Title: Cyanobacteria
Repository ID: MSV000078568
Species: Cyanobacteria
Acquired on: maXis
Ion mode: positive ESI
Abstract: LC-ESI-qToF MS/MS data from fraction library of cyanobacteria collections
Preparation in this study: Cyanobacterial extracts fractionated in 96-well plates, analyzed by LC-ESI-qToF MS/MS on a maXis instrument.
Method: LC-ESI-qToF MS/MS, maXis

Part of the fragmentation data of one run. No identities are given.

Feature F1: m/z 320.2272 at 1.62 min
peak 162.974 / 999
peak 163.018 / 107
peak 164.971 / 76
peak 169.990 / 92
peak 173.092 / 80
peak 179.971 / 98
peak 180.984 / 197
peak 192.894 / 160
peak 197.055 / 74
peak 198.995 / 96
peak 213.897 / 84
peak 238.077 / 100
peak 240.990 / 349
peak 241.983 / 129
peak 243.112 / 90
peak 302.862 / 119
peak 303.157 / 76
peak 317.254 / 113

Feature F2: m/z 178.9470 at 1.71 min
peak 95.975 / 93
peak 97.995 / 172
peak 101.003 / 999
peak 103.000 / 83
peak 107.000 / 185
peak 108.993 / 86
peak 117.005 / 100
peak 119.947 / 84
peak 121.100 / 74
peak 124.048 / 74
peak 128.950 / 72
peak 131.127 / 90
peak 131.999 / 74
peak 133.000 / 86
peak 134.959 / 160
peak 137.000 / 83
peak 138.001 / 132
peak 140.008 / 127
peak 144.843 / 55
peak 146.010 / 164
peak 147.004 / 84
peak 152.951 / 81
peak 157.976 / 88
peak 159.116 / 65
peak 160.949 / 90
peak 162.971 / 220
peak 163.003 / 76
peak 167.980 / 74

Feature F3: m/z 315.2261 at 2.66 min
peak 109.065 / 112
peak 123.044 / 108
peak 123.075 / 85
peak 134.983 / 81
peak 151.003 / 126
peak 154.989 / 104
peak 159.046 / 104
peak 162.980 / 108
peak 163.151 / 93
peak 178.948 / 156
peak 179.002 / 114
peak 179.959 / 152
peak 180.986 / 91
peak 183.102 / 91
peak 190.088 / 91
peak 195.101 / 87
peak 201.079 / 97
peak 206.994 / 112
peak 234.940 / 108
peak 235.004 / 89
peak 235.084 / 108
peak 238.972 / 91
peak 239.141 / 85
peak 251.089 / 85
peak 256.961 / 83
peak 257.149 / 89
peak 257.977 / 89
peak 274.125 / 95
peak 287.062 / 85
peak 297.164 / 85
peak 299.130 / 83
peak 309.097 / 102
peak 311.007 / 83
peak 313.126 / 116
peak 313.251 / 106
peak 315.224 / 999

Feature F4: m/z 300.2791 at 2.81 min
peak 107.083 / 57
peak 109.102 / 60
peak 125.063 / 61
peak 128.115 / 56
peak 131.049 / 70
peak 137.068 / 68
peak 138.053 / 57
peak 147.086 / 66
peak 162.979 / 58
peak 165.060 / 70
peak 171.126 / 85
peak 180.982 / 62
peak 187.074 / 55
peak 204.078 / 65
peak 209.149 / 110
peak 214.110 / 66
peak 219.105 / 94
peak 223.094 / 128
peak 229.077 / 63
peak 235.098 / 58
peak 235.175 / 65
peak 245.233 / 61
peak 253.036 / 56
peak 253.107 / 61
peak 257.079 / 60
peak 259.164 / 58
peak 261.106 / 57
peak 264.108 / 61
peak 281.102 / 62
peak 281.141 / 65
peak 285.015 / 65
peak 289.048 / 80
peak 291.765 / 61
peak 298.152 / 57
peak 298.303 / 70
peak 300.278 / 999

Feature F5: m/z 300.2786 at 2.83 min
peak 70.089 / 26
peak 122.105 / 24
peak 123.044 / 28
peak 123.117 / 24
peak 136.079 / 25
peak 137.056 / 28
peak 140.145 / 32
peak 141.132 / 25
peak 162.976 / 43
peak 189.129 / 24
peak 193.129 / 25
peak 201.112 / 27
peak 209.149 / 31
peak 211.062 / 33
peak 212.070 / 32
peak 219.102 / 44
peak 223.122 / 37
peak 223.943 / 26
peak 237.111 / 30
peak 237.169 / 24
peak 240.241 / 24
peak 240.986 / 32
peak 243.975 / 30
peak 244.080 / 29
peak 257.247 / 39
peak 259.112 / 29
peak 262.074 / 24
peak 264.178 / 28
peak 275.267 / 30
peak 281.099 / 24
peak 281.138 / 36
peak 285.072 / 26
peak 290.108 / 25
peak 298.171 / 70
peak 298.218 / 27
peak 300.278 / 999

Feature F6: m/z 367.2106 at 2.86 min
peak 57.893 / 124
peak 119.085 / 106
peak 124.996 / 106
peak 137.060 / 103
peak 149.060 / 119
peak 150.104 / 110
peak 159.111 / 117
peak 164.013 / 124
peak 169.057 / 115
peak 175.075 / 115
peak 175.130 / 108
peak 178.031 / 124
peak 191.070 / 117
peak 195.099 / 999
peak 199.079 / 113
peak 209.066 / 133
peak 210.918 / 106
peak 211.064 / 170
peak 217.060 / 117
peak 223.097 / 119
peak 235.132 / 108
peak 246.156 / 115
peak 249.113 / 108
peak 261.086 / 110
peak 267.105 / 147
peak 287.102 / 106
peak 290.176 / 129
peak 291.187 / 108
peak 307.087 / 177
peak 317.204 / 106
peak 350.268 / 117
peak 351.181 / 172
peak 364.870 / 138
peak 365.193 / 462
peak 365.226 / 696
peak 367.207 / 760

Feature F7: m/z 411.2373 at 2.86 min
peak 107.088 / 104
peak 125.023 / 118
peak 137.063 / 90
peak 139.074 / 87
peak 143.066 / 98
peak 153.096 / 102
peak 156.038 / 98
peak 176.100 / 155
peak 189.093 / 87
peak 195.100 / 150
peak 201.070 / 87
peak 206.130 / 94
peak 211.098 / 90
peak 213.091 / 108
peak 223.125 / 94
peak 233.168 / 128
peak 237.104 / 193
peak 238.109 / 96
peak 239.162 / 100
peak 241.098 / 90
peak 249.085 / 88
peak 251.089 / 90
peak 255.096 / 140
peak 264.121 / 128
peak 279.152 / 90
peak 281.128 / 102
peak 302.104 / 110
peak 309.184 / 92
peak 314.050 / 94
peak 321.149 / 88
peak 352.279 / 167
peak 361.842 / 96
peak 375.226 / 118
peak 393.204 / 96
peak 409.218 / 201
peak 411.235 / 999

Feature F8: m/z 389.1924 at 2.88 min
peak 107.972 / 64
peak 123.079 / 64
peak 125.096 / 65
peak 148.080 / 65
peak 149.023 / 61
peak 163.074 / 75
peak 165.915 / 69
peak 168.117 / 69
peak 187.114 / 66
peak 189.093 / 64
peak 191.133 / 94
peak 195.097 / 148
peak 204.112 / 66
peak 205.043 / 70
peak 207.103 / 61
peak 213.132 / 61
peak 216.097 / 64
peak 217.081 / 999
peak 218.082 / 161
peak 221.152 / 78
peak 239.098 / 64
peak 245.012 / 64
peak 255.121 / 68
peak 258.085 / 64
peak 258.126 / 65
peak 277.094 / 61
peak 278.122 / 91
peak 303.121 / 66
peak 310.221 / 64
peak 317.108 / 65
peak 333.162 / 75
peak 369.184 / 71
peak 381.077 / 61
peak 386.172 / 66
peak 387.189 / 83
peak 389.197 / 112

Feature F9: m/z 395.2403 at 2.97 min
peak 110.104 / 81
peak 124.992 / 80
peak 128.043 / 78
peak 135.046 / 80
peak 135.115 / 80
peak 137.096 / 80
peak 139.041 / 86
peak 143.036 / 80
peak 163.115 / 103
peak 167.068 / 86
peak 170.094 / 78
peak 171.100 / 93
peak 171.139 / 86
peak 175.117 / 100
peak 176.043 / 78
peak 180.996 / 85
peak 181.087 / 80
peak 186.073 / 93
peak 187.139 / 80
peak 189.129 / 93
peak 213.054 / 100
peak 214.040 / 78
peak 223.133 / 95
peak 235.029 / 80
peak 261.041 / 85
peak 271.128 / 80
peak 279.083 / 103
peak 285.122 / 153
peak 319.160 / 140
peak 333.119 / 98
peak 341.184 / 78
peak 349.208 / 88
peak 392.267 / 88
peak 393.191 / 279
peak 393.220 / 304
peak 395.238 / 999

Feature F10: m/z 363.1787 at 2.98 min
peak 95.048 / 168
peak 99.041 / 172
peak 107.083 / 175
peak 121.099 / 165
peak 134.099 / 168
peak 137.100 / 179
peak 144.956 / 175
peak 149.065 / 197
peak 151.010 / 165
peak 155.077 / 172
peak 156.095 / 179
peak 158.083 / 204
peak 179.094 / 179
peak 187.076 / 179
peak 189.074 / 193
peak 193.085 / 326
peak 193.119 / 315
peak 194.124 / 401
peak 201.143 / 326
peak 219.034 / 193
peak 228.154 / 183
peak 231.109 / 193
peak 238.053 / 175
peak 250.012 / 186
peak 251.080 / 172
peak 265.151 / 183
peak 275.097 / 168
peak 279.129 / 186
peak 287.308 / 204
peak 297.075 / 197
peak 302.187 / 179
peak 306.242 / 172
peak 312.145 / 168
peak 361.164 / 419
peak 361.205 / 233
peak 363.179 / 999

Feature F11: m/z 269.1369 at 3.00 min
peak 77.906 / 98
peak 107.085 / 79
peak 109.100 / 74
peak 113.968 / 98
peak 125.097 / 91
peak 127.115 / 112
peak 132.021 / 115
peak 139.015 / 77
peak 141.071 / 96
peak 149.098 / 90
peak 153.052 / 86
peak 179.138 / 76
peak 183.088 / 77
peak 193.119 / 999
peak 205.032 / 86
peak 205.124 / 124
peak 207.097 / 90
peak 207.142 / 76
peak 209.049 / 76
peak 210.776 / 81
peak 211.060 / 83
peak 219.122 / 90
peak 221.118 / 124
peak 223.092 / 76
peak 223.127 / 86
peak 223.211 / 109
peak 239.089 / 83
peak 243.916 / 102
peak 244.234 / 90
peak 249.148 / 119
peak 251.162 / 79
peak 254.136 / 102
peak 267.086 / 95
peak 267.126 / 241
peak 267.159 / 129
peak 269.137 / 720

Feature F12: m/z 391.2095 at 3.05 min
peak 66.009 / 238
peak 111.979 / 284
peak 123.094 / 243
peak 128.050 / 261
peak 148.039 / 229
peak 149.026 / 403
peak 149.196 / 490
peak 150.019 / 238
peak 155.109 / 371
peak 157.064 / 238
peak 169.101 / 312
peak 185.129 / 298
peak 203.039 / 238
peak 205.122 / 247
peak 208.098 / 247
peak 221.123 / 229
peak 239.159 / 289
peak 245.108 / 243
peak 246.141 / 229
peak 249.141 / 335
peak 251.168 / 275
peak 253.891 / 238
peak 273.186 / 307
peak 289.183 / 293
peak 291.193 / 536
peak 313.095 / 358
peak 314.922 / 229
peak 319.225 / 390
peak 323.194 / 234
peak 338.232 / 243
peak 365.196 / 238
peak 371.238 / 307
peak 389.162 / 307
peak 389.193 / 412
peak 389.228 / 463
peak 391.206 / 999

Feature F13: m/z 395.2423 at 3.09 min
peak 110.111 / 13
peak 135.082 / 15
peak 135.120 / 13
peak 141.019 / 14
peak 151.074 / 15
peak 165.091 / 11
peak 175.111 / 18
peak 177.042 / 12
peak 185.138 / 11
peak 194.057 / 13
peak 197.046 / 16
peak 209.118 / 11
peak 213.077 / 15
peak 223.094 / 14
peak 233.147 / 12
peak 240.139 / 11
peak 250.991 / 12
peak 251.096 / 13
peak 255.085 / 11
peak 259.090 / 13
peak 261.128 / 13
peak 279.195 / 11
peak 283.128 / 11
peak 289.173 / 12
peak 297.088 / 11
peak 313.166 / 11
peak 347.193 / 15
peak 354.183 / 12
peak 357.204 / 12
peak 366.999 / 11
peak 377.237 / 16
peak 381.189 / 11
peak 392.215 / 19
peak 393.180 / 26
peak 393.225 / 201
peak 395.240 / 999

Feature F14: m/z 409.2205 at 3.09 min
peak 109.071 / 64
peak 109.097 / 101
peak 135.048 / 60
peak 136.056 / 70
peak 137.095 / 66
peak 151.111 / 59
peak 169.078 / 63
peak 179.108 / 98
peak 183.083 / 54
peak 191.080 / 62
peak 201.160 / 54
peak 209.106 / 69
peak 213.089 / 63
peak 265.115 / 62
peak 267.990 / 59
peak 277.148 / 56
peak 291.163 / 55
peak 293.190 / 55
peak 294.152 / 73
peak 301.191 / 73
peak 303.122 / 59
peak 315.798 / 76
peak 319.241 / 59
peak 323.181 / 85
peak 329.088 / 61
peak 337.236 / 70
peak 339.176 / 111
peak 353.079 / 56
peak 368.677 / 61
peak 369.710 / 59
peak 381.652 / 58
peak 389.216 / 59
peak 391.209 / 61
peak 407.203 / 284
peak 407.237 / 112
peak 409.219 / 999

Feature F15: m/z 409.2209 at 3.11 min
peak 149.096 / 65
peak 154.041 / 48
peak 156.145 / 50
peak 156.967 / 51
peak 163.115 / 54
peak 165.101 / 43
peak 181.101 / 45
peak 185.064 / 48
peak 191.139 / 69
peak 195.028 / 42
peak 207.074 / 48
peak 209.150 / 42
peak 223.093 / 62
peak 233.119 / 44
peak 242.098 / 42
peak 262.150 / 45
peak 266.975 / 51
peak 268.124 / 43
peak 283.116 / 43
peak 289.200 / 56
peak 299.057 / 51
peak 301.143 / 56
peak 312.159 / 48
peak 315.157 / 84
peak 331.184 / 45
peak 335.192 / 46
peak 335.230 / 45
peak 336.192 / 44
peak 343.142 / 45
peak 345.163 / 46
peak 352.230 / 45
peak 365.115 / 48
peak 372.197 / 54
peak 393.223 / 65
peak 407.200 / 135
peak 409.219 / 999

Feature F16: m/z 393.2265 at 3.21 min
peak 80.039 / 21
peak 121.063 / 20
peak 125.096 / 21
peak 135.115 / 29
peak 137.081 / 24
peak 149.023 / 38
peak 181.127 / 35
peak 182.119 / 21
peak 198.081 / 21
peak 203.104 / 28
peak 207.105 / 20
peak 208.144 / 20
peak 245.099 / 22
peak 248.099 / 21
peak 251.165 / 20
peak 252.118 / 21
peak 266.182 / 21
peak 282.093 / 20
peak 293.083 / 24
peak 293.152 / 21
peak 296.152 / 22
peak 304.155 / 21
peak 306.147 / 24
peak 321.236 / 24
peak 329.063 / 23
peak 332.204 / 25
peak 335.186 / 28
peak 336.064 / 21
peak 337.251 / 23
peak 338.234 / 22
peak 347.224 / 20
peak 356.201 / 20
peak 372.282 / 22
peak 373.161 / 20
peak 391.208 / 204
peak 393.224 / 999

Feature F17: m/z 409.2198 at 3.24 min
peak 109.100 / 67
peak 115.058 / 65
peak 123.042 / 93
peak 123.121 / 61
peak 135.082 / 70
peak 153.086 / 109
peak 181.124 / 61
peak 193.088 / 60
peak 193.135 / 60
peak 197.088 / 69
peak 203.175 / 62
peak 229.080 / 59
peak 233.095 / 59
peak 249.137 / 58
peak 255.101 / 70
peak 265.142 / 65
peak 269.138 / 59
peak 273.089 / 63
peak 307.162 / 67
peak 319.117 / 60
peak 321.129 / 100
peak 322.193 / 70
peak 329.095 / 65
peak 347.180 / 63
peak 352.283 / 61
peak 363.119 / 58
peak 363.220 / 68
peak 364.202 / 67
peak 365.194 / 113
peak 369.160 / 58
peak 379.168 / 60
peak 391.211 / 80
peak 406.190 / 69
peak 407.118 / 63
peak 407.198 / 275
peak 409.218 / 999

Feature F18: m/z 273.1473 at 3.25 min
peak 102.945 / 60
peak 105.070 / 54
peak 107.052 / 72
peak 121.019 / 60
peak 125.049 / 58
peak 128.068 / 78
peak 135.120 / 74
peak 136.121 / 67
peak 160.134 / 70
peak 163.112 / 91
peak 165.047 / 74
peak 165.126 / 60
peak 167.099 / 54
peak 181.123 / 72
peak 184.110 / 57
peak 189.095 / 132
peak 189.131 / 69
peak 190.093 / 113
peak 196.019 / 57
peak 201.058 / 62
peak 203.101 / 137
peak 206.104 / 71
peak 207.100 / 56
peak 207.203 / 56
peak 209.121 / 78
peak 214.083 / 74
peak 223.244 / 69
peak 227.125 / 141
peak 231.139 / 54
peak 245.161 / 62
peak 248.122 / 94
peak 253.131 / 60
peak 260.113 / 61
peak 271.117 / 61
peak 271.194 / 70
peak 273.146 / 999

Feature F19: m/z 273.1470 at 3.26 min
peak 105.069 / 61
peak 107.046 / 61
peak 131.090 / 70
peak 135.118 / 63
peak 139.039 / 71
peak 151.084 / 58
peak 155.080 / 71
peak 157.044 / 73
peak 162.102 / 65
peak 163.106 / 98
peak 165.126 / 82
peak 179.047 / 71
peak 182.128 / 66
peak 198.050 / 61
peak 201.089 / 73
peak 203.105 / 588
peak 205.107 / 80
peak 207.101 / 444
peak 208.029 / 63
peak 209.117 / 68
peak 211.143 / 83
peak 212.113 / 78
peak 214.103 / 78
peak 215.141 / 60
peak 225.108 / 88
peak 227.123 / 155
peak 234.135 / 81
peak 237.088 / 68
peak 241.099 / 70
peak 244.065 / 70
peak 244.118 / 66
peak 248.097 / 71
peak 248.124 / 97
peak 248.177 / 77
peak 257.126 / 86
peak 273.147 / 999

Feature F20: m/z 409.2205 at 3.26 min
peak 137.063 / 70
peak 152.998 / 72
peak 163.114 / 70
peak 181.123 / 97
peak 183.065 / 63
peak 191.030 / 63
peak 199.093 / 66
peak 203.107 / 66
peak 205.014 / 79
peak 219.102 / 84
peak 223.098 / 70
peak 223.130 / 102
peak 227.128 / 67
peak 228.123 / 88
peak 229.080 / 70
peak 229.117 / 121
peak 251.168 / 67
peak 253.130 / 70
peak 257.165 / 76
peak 260.119 / 68
peak 261.041 / 74
peak 267.124 / 76
peak 281.077 / 66
peak 283.086 / 110
peak 291.192 / 67
peak 295.149 / 77
peak 317.183 / 81
peak 319.149 / 75
peak 319.673 / 79
peak 327.660 / 75
peak 347.224 / 63
peak 371.192 / 66
peak 379.191 / 65
peak 391.193 / 67
peak 407.203 / 354
peak 409.220 / 999

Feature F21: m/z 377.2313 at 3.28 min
peak 109.100 / 67
peak 122.107 / 67
peak 135.041 / 76
peak 135.087 / 64
peak 145.099 / 66
peak 157.104 / 77
peak 160.089 / 79
peak 161.135 / 77
peak 163.118 / 77
peak 165.053 / 80
peak 171.089 / 69
peak 179.084 / 69
peak 180.111 / 72
peak 181.121 / 190
peak 193.051 / 67
peak 220.109 / 70
peak 246.084 / 79
peak 249.150 / 66
peak 255.046 / 67
peak 269.148 / 77
peak 271.232 / 80
peak 277.074 / 83
peak 277.134 / 69
peak 287.119 / 86
peak 316.994 / 73
peak 331.185 / 92
peak 341.246 / 92
peak 343.245 / 74
peak 349.196 / 73
peak 359.189 / 70
peak 359.223 / 73
peak 370.180 / 82
peak 375.122 / 93
peak 375.180 / 155
peak 375.211 / 365
peak 377.230 / 999

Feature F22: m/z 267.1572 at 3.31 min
peak 81.113 / 56
peak 84.886 / 68
peak 117.068 / 68
peak 119.089 / 58
peak 161.070 / 63
peak 163.109 / 114
peak 165.125 / 58
peak 166.999 / 56
peak 168.078 / 63
peak 175.148 / 63
peak 177.037 / 57
peak 177.121 / 56
peak 183.069 / 73
peak 187.071 / 60
peak 190.096 / 57
peak 201.123 / 68
peak 202.061 / 62
peak 210.109 / 57
peak 219.103 / 107
peak 221.154 / 57
peak 223.128 / 67
peak 227.092 / 67
peak 230.063 / 87
peak 235.105 / 72
peak 236.119 / 65
peak 237.126 / 60
peak 247.135 / 61
peak 247.179 / 58
peak 248.118 / 75
peak 249.144 / 62
peak 251.208 / 68
peak 255.079 / 73
peak 259.051 / 77
peak 265.138 / 142
peak 265.173 / 65
peak 267.158 / 999

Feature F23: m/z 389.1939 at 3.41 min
peak 111.021 / 265
peak 113.132 / 305
peak 115.071 / 282
peak 122.066 / 288
peak 133.098 / 626
peak 135.115 / 277
peak 145.102 / 293
peak 150.104 / 271
peak 151.076 / 288
peak 160.041 / 265
peak 185.151 / 282
peak 195.131 / 282
peak 196.982 / 293
peak 205.091 / 265
peak 209.119 / 327
peak 217.155 / 271
peak 221.150 / 277
peak 227.091 / 271
peak 230.130 / 265
peak 237.077 / 265
peak 239.165 / 260
peak 252.131 / 265
peak 263.190 / 282
peak 274.200 / 293
peak 290.176 / 282
peak 303.160 / 271
peak 310.158 / 356
peak 326.206 / 293
peak 343.201 / 322
peak 344.157 / 277
peak 361.165 / 310
peak 368.085 / 299
peak 368.131 / 277
peak 375.202 / 480
peak 387.247 / 265
peak 389.192 / 999

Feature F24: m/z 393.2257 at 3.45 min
peak 131.022 / 21
peak 139.988 / 23
peak 149.024 / 33
peak 152.194 / 18
peak 178.100 / 19
peak 181.127 / 19
peak 190.132 / 18
peak 203.104 / 21
peak 207.100 / 35
peak 217.163 / 19
peak 220.097 / 19
peak 220.151 / 21
peak 224.095 / 19
peak 249.056 / 19
peak 249.160 / 18
peak 259.099 / 20
peak 271.098 / 21
peak 274.118 / 20
peak 285.156 / 19
peak 287.105 / 23
peak 287.234 / 19
peak 309.100 / 21
peak 329.175 / 28
peak 330.158 / 20
peak 333.162 / 18
peak 333.199 / 27
peak 347.183 / 38
peak 349.191 / 22
peak 350.187 / 20
peak 357.206 / 21
peak 374.709 / 19
peak 378.252 / 21
peak 390.226 / 18
peak 391.172 / 59
peak 391.208 / 290
peak 393.224 / 999

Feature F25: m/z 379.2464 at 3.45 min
peak 107.081 / 28
peak 123.112 / 26
peak 128.043 / 29
peak 139.119 / 26
peak 153.086 / 27
peak 153.128 / 25
peak 169.057 / 25
peak 174.068 / 35
peak 175.114 / 29
peak 177.164 / 29
peak 181.117 / 25
peak 183.118 / 28
peak 193.044 / 28
peak 201.171 / 32
peak 226.102 / 26
peak 227.073 / 26
peak 231.139 / 29
peak 233.113 / 32
peak 241.121 / 28
peak 256.932 / 27
peak 268.766 / 31
peak 275.906 / 29
peak 281.148 / 26
peak 281.184 / 26
peak 283.137 / 26
peak 293.170 / 29
peak 295.181 / 26
peak 301.140 / 27
peak 301.177 / 31
peak 317.206 / 41
peak 331.193 / 26
peak 331.222 / 28
peak 337.072 / 26
peak 363.218 / 41
peak 377.228 / 369
peak 379.245 / 999

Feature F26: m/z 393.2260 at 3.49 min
peak 97.066 / 28
peak 101.007 / 29
peak 111.046 / 29
peak 149.126 / 25
peak 155.117 / 35
peak 162.973 / 25
peak 165.098 / 27
peak 175.089 / 29
peak 177.095 / 26
peak 187.068 / 29
peak 194.137 / 25
peak 200.100 / 29
peak 201.154 / 26
peak 205.117 / 28
peak 217.017 / 28
peak 221.117 / 27
peak 223.135 / 25
peak 275.176 / 28
peak 275.926 / 27
peak 291.189 / 25
peak 296.146 / 27
peak 298.882 / 24
peak 305.166 / 26
peak 317.169 / 33
peak 319.100 / 24
peak 330.183 / 35
peak 331.223 / 38
peak 343.161 / 24
peak 347.183 / 31
peak 363.176 / 30
peak 367.227 / 29
peak 375.190 / 26
peak 377.226 / 45
peak 383.131 / 25
peak 391.207 / 276
peak 393.224 / 999

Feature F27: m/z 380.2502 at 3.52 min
peak 93.069 / 231
peak 108.055 / 241
peak 109.104 / 261
peak 111.078 / 236
peak 131.054 / 261
peak 135.083 / 251
peak 139.119 / 236
peak 148.092 / 236
peak 151.010 / 226
peak 163.074 / 221
peak 173.111 / 251
peak 185.008 / 266
peak 209.133 / 241
peak 213.126 / 311
peak 215.139 / 281
peak 221.103 / 251
peak 230.127 / 261
peak 239.163 / 226
peak 239.200 / 241
peak 243.187 / 246
peak 259.170 / 236
peak 265.148 / 246
peak 273.186 / 246
peak 273.225 / 296
peak 299.192 / 226
peak 305.166 / 357
peak 308.195 / 256
peak 311.060 / 246
peak 333.061 / 241
peak 342.220 / 371
peak 355.117 / 226
peak 361.213 / 311
peak 365.268 / 246
peak 377.224 / 999
peak 378.231 / 643
peak 380.249 / 904

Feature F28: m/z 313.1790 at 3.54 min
peak 121.100 / 53
peak 164.070 / 71
peak 165.088 / 57
peak 175.114 / 51
peak 175.146 / 60
peak 184.048 / 72
peak 191.146 / 53
peak 202.178 / 54
peak 203.079 / 57
peak 203.144 / 54
peak 203.186 / 51
peak 204.121 / 61
peak 211.152 / 62
peak 213.153 / 60
peak 216.080 / 71
peak 219.104 / 52
peak 221.150 / 75
peak 227.092 / 68
peak 243.050 / 63
peak 247.136 / 96
peak 247.168 / 64
peak 247.197 / 53
peak 248.172 / 53
peak 249.113 / 63
peak 249.146 / 69
peak 249.185 / 70
peak 251.131 / 55
peak 251.154 / 86
peak 257.194 / 52
peak 262.932 / 60
peak 265.183 / 82
peak 275.193 / 69
peak 303.155 / 56
peak 311.170 / 92
peak 311.214 / 100
peak 313.177 / 999

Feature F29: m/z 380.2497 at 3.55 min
peak 95.055 / 169
peak 97.070 / 210
peak 113.056 / 140
peak 125.061 / 122
peak 177.124 / 125
peak 177.968 / 157
peak 182.123 / 160
peak 194.124 / 140
peak 197.069 / 128
peak 203.180 / 128
peak 209.127 / 151
peak 213.077 / 131
peak 213.161 / 134
peak 217.164 / 172
peak 220.083 / 151
peak 225.111 / 178
peak 231.139 / 137
peak 237.108 / 143
peak 263.123 / 154
peak 267.122 / 128
peak 271.203 / 128
peak 273.120 / 128
peak 291.197 / 131
peak 292.152 / 143
peak 301.147 / 131
peak 301.212 / 134
peak 317.165 / 140
peak 335.149 / 125
peak 335.255 / 140
peak 337.160 / 242
peak 363.264 / 122
peak 364.205 / 137
peak 377.187 / 151
peak 377.231 / 294
peak 378.233 / 605
peak 380.248 / 999

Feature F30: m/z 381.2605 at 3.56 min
peak 113.039 / 57
peak 113.061 / 60
peak 121.107 / 82
peak 123.045 / 64
peak 135.993 / 78
peak 139.111 / 66
peak 152.113 / 55
peak 164.123 / 74
peak 171.124 / 71
peak 179.068 / 57
peak 188.153 / 57
peak 195.120 / 60
peak 203.108 / 122
peak 205.134 / 75
peak 207.140 / 99
peak 229.201 / 85
peak 233.153 / 54
peak 241.170 / 70
peak 253.178 / 59
peak 258.117 / 57
peak 263.161 / 62
peak 275.071 / 64
peak 302.111 / 64
peak 317.186 / 66
peak 318.119 / 55
peak 319.228 / 64
peak 335.220 / 88
peak 337.232 / 85
peak 340.152 / 59
peak 345.207 / 106
peak 367.196 / 59
peak 378.229 / 102
peak 379.158 / 77
peak 379.210 / 243
peak 379.244 / 999
peak 381.261 / 885

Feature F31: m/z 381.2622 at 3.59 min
peak 133.103 / 42
peak 145.067 / 40
peak 149.065 / 37
peak 155.107 / 39
peak 157.083 / 46
peak 167.075 / 44
peak 173.124 / 47
peak 176.942 / 40
peak 179.071 / 41
peak 188.973 / 38
peak 203.141 / 40
peak 208.121 / 41
peak 215.089 / 49
peak 225.041 / 41
peak 231.067 / 45
peak 232.103 / 40
peak 232.182 / 51
peak 237.096 / 49
peak 243.122 / 43
peak 245.165 / 42
peak 261.186 / 41
peak 271.200 / 57
peak 272.220 / 40
peak 278.076 / 40
peak 303.181 / 41
peak 311.091 / 40
peak 315.192 / 46
peak 317.205 / 41
peak 318.159 / 38
peak 318.215 / 45
peak 378.233 / 57
peak 379.172 / 61
peak 379.214 / 180
peak 379.245 / 384
peak 379.339 / 39
peak 381.260 / 999

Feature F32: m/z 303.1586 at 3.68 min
peak 94.960 / 60
peak 95.049 / 56
peak 105.069 / 53
peak 107.054 / 73
peak 113.028 / 61
peak 133.096 / 52
peak 139.073 / 64
peak 140.967 / 55
peak 143.112 / 56
peak 145.058 / 51
peak 162.972 / 68
peak 163.150 / 58
peak 165.117 / 50
peak 173.066 / 53
peak 201.132 / 58
peak 219.136 / 79
peak 223.042 / 57
peak 223.130 / 999
peak 224.132 / 131
peak 225.143 / 69
peak 227.168 / 53
peak 235.134 / 71
peak 237.098 / 63
peak 237.147 / 67
peak 238.123 / 55
peak 239.119 / 69
peak 244.927 / 51
peak 245.030 / 61
peak 255.158 / 53
peak 259.134 / 80
peak 262.129 / 55
peak 263.142 / 64
peak 273.171 / 113
peak 287.041 / 52
peak 294.849 / 58
peak 303.154 / 204

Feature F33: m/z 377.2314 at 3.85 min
peak 100.024 / 25
peak 109.956 / 30
peak 121.104 / 36
peak 133.066 / 29
peak 147.077 / 25
peak 152.115 / 25
peak 162.110 / 25
peak 164.986 / 30
peak 179.081 / 28
peak 183.136 / 24
peak 195.104 / 37
peak 201.070 / 29
peak 203.036 / 25
peak 205.014 / 29
peak 235.163 / 28
peak 241.179 / 30
peak 249.012 / 26
peak 261.147 / 34
peak 274.048 / 26
peak 277.186 / 29
peak 279.152 / 26
peak 295.150 / 36
peak 297.133 / 34
peak 301.170 / 29
peak 315.200 / 35
peak 319.131 / 28
peak 327.710 / 28
peak 331.171 / 24
peak 334.107 / 26
peak 337.214 / 28
peak 338.202 / 27
peak 365.234 / 29
peak 369.109 / 26
peak 374.189 / 26
peak 375.214 / 533
peak 377.229 / 999

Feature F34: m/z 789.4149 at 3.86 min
peak 211.062 / 53
peak 221.061 / 77
peak 268.095 / 59
peak 283.167 / 66
peak 293.153 / 61
peak 303.125 / 69
peak 338.180 / 70
peak 343.150 / 51
peak 373.161 / 59
peak 375.214 / 53
peak 377.227 / 64
peak 379.247 / 196
peak 380.250 / 61
peak 396.843 / 64
peak 413.973 / 66
peak 421.151 / 66
peak 435.226 / 66
peak 437.194 / 999
peak 438.194 / 284
peak 439.196 / 107
peak 440.323 / 51
peak 454.174 / 60
peak 465.217 / 54
peak 495.162 / 66
peak 521.176 / 54
peak 533.263 / 66
peak 537.061 / 57
peak 542.309 / 60
peak 586.282 / 53
peak 592.312 / 104
peak 639.718 / 60
peak 733.431 / 54
peak 757.788 / 60
peak 786.924 / 54
peak 787.402 / 57

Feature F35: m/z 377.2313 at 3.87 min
peak 106.100 / 36
peak 107.083 / 22
peak 113.056 / 22
peak 123.044 / 28
peak 135.055 / 23
peak 140.075 / 29
peak 159.118 / 22
peak 160.059 / 24
peak 164.128 / 22
peak 182.090 / 24
peak 186.929 / 22
peak 190.058 / 24
peak 191.069 / 21
peak 196.089 / 22
peak 206.885 / 24
peak 215.016 / 23
peak 215.098 / 22
peak 223.131 / 57
peak 237.108 / 26
peak 242.107 / 22
peak 243.109 / 21
peak 247.019 / 25
peak 247.119 / 26
peak 258.971 / 25
peak 297.126 / 24
peak 301.141 / 37
peak 301.174 / 24
peak 303.166 / 36
peak 308.967 / 23
peak 333.169 / 23
peak 335.058 / 26
peak 337.214 / 22
peak 359.208 / 22
peak 359.242 / 27
peak 375.213 / 507
peak 377.229 / 999

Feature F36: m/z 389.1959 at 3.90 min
peak 119.083 / 201
peak 121.061 / 244
peak 121.100 / 315
peak 123.086 / 348
peak 124.987 / 233
peak 129.070 / 250
peak 135.046 / 195
peak 135.115 / 250
peak 137.077 / 326
peak 144.092 / 239
peak 159.116 / 233
peak 163.011 / 223
peak 167.032 / 266
peak 171.121 / 266
peak 178.055 / 228
peak 182.029 / 212
peak 193.088 / 250
peak 199.158 / 326
peak 205.117 / 402
peak 218.977 / 201
peak 233.183 / 293
peak 235.050 / 212
peak 239.101 / 288
peak 249.154 / 228
peak 255.120 / 217
peak 263.119 / 233
peak 264.027 / 217
peak 278.215 / 201
peak 295.085 / 223
peak 306.179 / 201
peak 343.185 / 212
peak 344.220 / 201
peak 345.243 / 233
peak 347.219 / 228
peak 355.157 / 261
peak 389.193 / 999

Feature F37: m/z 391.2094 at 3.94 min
peak 119.089 / 74
peak 145.064 / 69
peak 149.022 / 80
peak 167.110 / 78
peak 173.027 / 72
peak 189.088 / 81
peak 193.094 / 85
peak 213.121 / 91
peak 217.085 / 72
peak 217.134 / 78
peak 223.127 / 137
peak 227.061 / 123
peak 239.206 / 75
peak 250.122 / 71
peak 250.182 / 68
peak 263.113 / 71
peak 270.185 / 75
peak 277.219 / 129
peak 278.222 / 68
peak 280.104 / 68
peak 287.092 / 80
peak 293.027 / 78
peak 295.229 / 72
peak 312.268 / 69
peak 319.235 / 78
peak 323.159 / 80
peak 338.122 / 69
peak 343.235 / 68
peak 353.206 / 68
peak 355.124 / 81
peak 355.173 / 72
peak 368.166 / 86
peak 375.210 / 103
peak 389.196 / 244
peak 389.229 / 111
peak 391.212 / 999

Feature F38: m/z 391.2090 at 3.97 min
peak 101.057 / 73
peak 112.992 / 82
peak 127.050 / 69
peak 133.059 / 72
peak 148.053 / 73
peak 149.023 / 77
peak 149.104 / 70
peak 155.105 / 72
peak 157.064 / 66
peak 179.145 / 75
peak 218.085 / 87
peak 229.171 / 75
peak 234.129 / 77
peak 247.172 / 81
peak 251.130 / 90
peak 254.154 / 67
peak 273.126 / 69
peak 293.143 / 67
peak 305.152 / 67
peak 307.154 / 67
peak 319.213 / 69
peak 331.115 / 69
peak 331.221 / 67
peak 333.137 / 72
peak 338.172 / 72
peak 351.178 / 70
peak 353.240 / 82
peak 354.089 / 67
peak 367.688 / 80
peak 370.678 / 70
peak 371.219 / 70
peak 375.215 / 100
peak 385.737 / 69
peak 389.191 / 377
peak 389.230 / 135
peak 391.210 / 999

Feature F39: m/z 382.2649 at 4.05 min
peak 137.021 / 280
peak 145.102 / 192
peak 161.096 / 202
peak 175.114 / 174
peak 179.039 / 197
peak 195.115 / 225
peak 195.171 / 211
peak 200.033 / 202
peak 203.093 / 192
peak 229.195 / 188
peak 231.073 / 252
peak 233.153 / 238
peak 239.092 / 206
peak 245.190 / 211
peak 255.168 / 183
peak 271.170 / 170
peak 273.818 / 174
peak 287.165 / 229
peak 291.194 / 170
peak 302.180 / 179
peak 303.155 / 229
peak 304.920 / 234
peak 309.066 / 261
peak 317.210 / 229
peak 321.212 / 188
peak 333.159 / 179
peak 334.206 / 179
peak 335.226 / 170
peak 341.218 / 238
peak 347.247 / 183
peak 364.065 / 192
peak 365.273 / 211
peak 367.246 / 183
peak 379.240 / 266
peak 380.244 / 426
peak 382.259 / 999

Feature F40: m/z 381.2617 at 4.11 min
peak 125.059 / 22
peak 125.099 / 20
peak 191.028 / 19
peak 193.028 / 21
peak 203.061 / 21
peak 237.124 / 20
peak 301.130 / 20
peak 313.135 / 25
peak 314.175 / 19
peak 315.199 / 32
peak 318.223 / 20
peak 319.236 / 19
peak 320.225 / 20
peak 331.136 / 19
peak 333.164 / 19
peak 333.215 / 22
peak 339.196 / 21
peak 357.891 / 27
peak 363.243 / 19
peak 378.282 / 20
peak 379.247 / 465
peak 381.261 / 999
